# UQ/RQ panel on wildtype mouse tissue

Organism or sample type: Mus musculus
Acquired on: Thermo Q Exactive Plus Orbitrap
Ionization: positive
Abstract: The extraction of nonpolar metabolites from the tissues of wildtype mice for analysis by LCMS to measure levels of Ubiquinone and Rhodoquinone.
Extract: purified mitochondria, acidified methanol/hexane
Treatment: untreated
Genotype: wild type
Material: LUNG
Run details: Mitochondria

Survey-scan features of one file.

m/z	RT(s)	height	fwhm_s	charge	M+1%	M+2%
813.539	96	1.8e4	3	-	-	-
813.688	96	2.7e4	2	-	-	-
719.544	97	3.5e4	80	-	-	-
730.567	97	1.4e4	6	-	-	-
812.539	97	3.1e4	3	-	-	-
813.696	98	2.1e4	1	-	-	-
836.532	98	5.7e4	2	-	-	-
838.539	98	1.6e4	9	-	-	-
814.697	99	1.5e4	4	-	-	-
782.571	100	1.8e4	2	-	-	-
836.530	100	5.5e4	2	-	-	-
812.538	100	3.2e4	2	-	-	-
686.542	101	1.4e4	5	-	-	-
665.468	101	1.5e4	2	-	-	-
813.689	101	2.4e4	7	-	-	-
836.530	103	5.4e4	4	-	-	-
845.679	103	1.6e4	1	-	-	-
813.535	104	1.9e4	7	-	-	-
642.515	105	1.7e4	6	1	41	-
813.523	105	1.4e4	2	-	-	-
636.324	106	1.5e4	6	1	45	-
813.534	107	1.8e4	3	-	-	-
736.573	108	1.4e4	33	-	-	-
812.507	108	3.5e4	1	-	-	-
902.752	109	1.4e4	26	1	42	-
813.525	109	2.0e4	1	-	-	-
880.597	109	1.5e4	25	-	-	-
814.698	109	1.5e4	10	-	-	-
813.538	110	1.9e4	2	-	-	-
836.531	111	5.6e4	2	-	-	-
743.559	112	2.2e4	3	-	-	-
836.555	112	5.3e4	1	-	-	-
813.526	113	1.6e4	4	-	-	-
838.538	113	1.6e4	8	-	-	-
836.556	114	5.3e4	3	-	-	-
736.574	114	1.5e4	6	-	-	-
814.698	116	1.6e4	4	-	-	-
746.574	117	1.5e4	21	-	-	-
756.553	117	1.8e4	1	-	-	-
743.561	117	1.7e4	2	-	-	-
